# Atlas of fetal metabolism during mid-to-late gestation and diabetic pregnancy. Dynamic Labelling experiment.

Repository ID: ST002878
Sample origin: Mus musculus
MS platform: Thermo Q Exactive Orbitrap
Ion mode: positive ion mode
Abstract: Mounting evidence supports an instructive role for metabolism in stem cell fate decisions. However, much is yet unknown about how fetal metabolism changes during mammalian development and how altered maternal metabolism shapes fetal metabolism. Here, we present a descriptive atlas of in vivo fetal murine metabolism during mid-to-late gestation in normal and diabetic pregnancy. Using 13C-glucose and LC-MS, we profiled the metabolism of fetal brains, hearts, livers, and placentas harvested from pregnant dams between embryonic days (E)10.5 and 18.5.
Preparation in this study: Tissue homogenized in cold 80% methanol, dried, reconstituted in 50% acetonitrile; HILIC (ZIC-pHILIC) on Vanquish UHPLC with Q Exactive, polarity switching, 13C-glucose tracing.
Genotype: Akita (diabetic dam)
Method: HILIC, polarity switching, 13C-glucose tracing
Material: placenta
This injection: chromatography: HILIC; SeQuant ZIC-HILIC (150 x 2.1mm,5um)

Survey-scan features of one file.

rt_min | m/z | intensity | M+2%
0.24 | 349.9929 | 2.4e3 | -
0.24 | 126.1104 | 1.9e3 | -
0.36 | 286.2729 | 2.6e3 | -
0.36 | 88.9784 | 2.3e3 | -
0.36 | 376.8570 | 2.2e3 | -
0.42 | 104.0707 | 7.5e4 | -
0.42 | 112.0760 | 8.5e3 | -
0.42 | 286.8589 | 6.0e3 | -
0.42 | 408.7923 | 2.2e3 | -
0.42 | 232.1171 | 1.7e3 | -
0.53 | 144.0651 | 2.4e3 | -
0.53 | 354.0085 | 2.3e3 | -
0.59 | 112.1240 | 5.9e3 | -
0.64 | 112.1081 | 4.2e4 | -
0.64 | 269.2464 | 2.3e3 | -
0.70 | 171.1200 | 2.3e3 | -
0.75 | 78.9561 | 2.4e3 | -
0.75 | 151.0750 | 2.2e3 | -
0.75 | 348.8412 | 1.8e3 | -
0.81 | 106.0651 | 2.2e3 | -
0.81 | 112.0173 | 2.2e3 | -
0.81 | 243.1481 | 1.8e3 | -
0.87 | 300.1429 | 2.2e3 | -
0.87 | 476.3040 | 2.0e3 | -
0.87 | 336.3244 | 1.9e3 | -
0.87 | 183.1738 | 1.8e3 | -
0.93 | 255.0682 | 3.3e3 | -
0.98 | 232.0397 | 2.6e3 | -
0.98 | 137.0706 | 2.5e3 | -
0.98 | 331.0008 | 2.1e3 | -
0.98 | 253.2153 | 2.1e3 | -
0.98 | 112.2072 | 2.1e3 | -
0.98 | 88.9784 | 1.8e3 | -
1.04 | 212.0861 | 9.2e3 | -
1.04 | 112.1245 | 6.4e3 | -
1.04 | 112.0989 | 5.0e3 | -
1.04 | 128.9474 | 4.0e3 | -
1.04 | 202.9329 | 2.7e3 | -
1.04 | 346.8981 | 2.7e3 | -
1.04 | 314.9014 | 2.3e3 | -
1.04 | 193.1219 | 2.0e3 | -
1.09 | 160.9009 | 3.0e3 | -
1.09 | 462.8176 | 2.6e3 | -
1.09 | 372.8770 | 2.3e3 | -
1.09 | 578.7997 | 2.2e3 | -
1.09 | 194.1364 | 2.1e3 | -
1.09 | 300.2006 | 2.0e3 | -
1.15 | 100.0759 | 4.0e4 | -
1.15 | 552.8080 | 4.4e3 | -
1.15 | 184.9194 | 2.8e3 | -
1.15 | 530.8262 | 2.0e3 | -
1.21 | 112.1083 | 4.2e4 | -
1.21 | 423.9591 | 4.0e3 | -
1.21 | 412.8696 | 4.0e3 | -
1.21 | 288.8955 | 3.4e3 | -
1.21 | 467.9852 | 3.3e3 | -
1.21 | 326.8801 | 3.0e3 | -
1.21 | 101.1156 | 2.2e3 | -
1.21 | 261.1586 | 2.1e3 | -
1.21 | 103.1313 | 2.0e3 | -
1.21 | 452.3192 | 1.9e3 | -
1.21 | 270.2779 | 1.8e3 | -
1.21 | 321.0397 | 1.8e3 | -
1.26 | 380.8731 | 1.5e4 | -
1.26 | 296.0504 | 1.0e4 | -
1.26 | 446.8446 | 1.0e4 | -
1.26 | 357.9880 | 5.9e3 | -
1.26 | 486.8369 | 4.3e3 | -
1.26 | 424.8623 | 3.4e3 | -
1.26 | 344.8905 | 3.3e3 | -
1.26 | 402.0138 | 3.2e3 | -
1.26 | 396.8467 | 2.9e3 | -
1.26 | 240.1697 | 2.5e3 | -
1.26 | 388.8537 | 2.5e3 | -
1.26 | 507.9778 | 2.0e3 | -
1.26 | 314.3039 | 1.9e3 | -
1.32 | 402.8806 | 4.4e3 | -
1.32 | 366.8725 | 4.1e3 | -
1.32 | 243.9355 | 2.3e3 | -
1.32 | 90.0553 | 1.9e3 | -
1.32 | 200.1833 | 1.8e3 | -
1.43 | 199.0958 | 2.4e3 | -
1.59 | 250.0501 | 4.8e4 | -
1.59 | 235.0798 | 2.5e4 | -
1.59 | 237.1952 | 9.9e3 | -
1.59 | 216.0658 | 8.8e3 | -
1.59 | 212.0808 | 6.3e3 | -
1.89 | 205.0855 | 6.7e4 | -
1.89 | 86.9511 | 6.5e4 | -
1.93 | 365.2060 | 5.8e4 | -
1.93 | 169.1219 | 5.4e4 | -
1.93 | 110.1046 | 5.3e4 | -
1.93 | 109.0649 | 4.4e4 | -
1.98 | 217.1064 | 7.8e4 | -
1.98 | 313.1745 | 3.9e4 | -
1.98 | 165.0907 | 2.3e4 | -
2.03 | 267.1331 | 6.4e4 | -
2.03 | 156.1016 | 6.2e4 | -
2.03 | 255.1308 | 5.8e4 | -
2.03 | 135.1013 | 5.7e4 | -
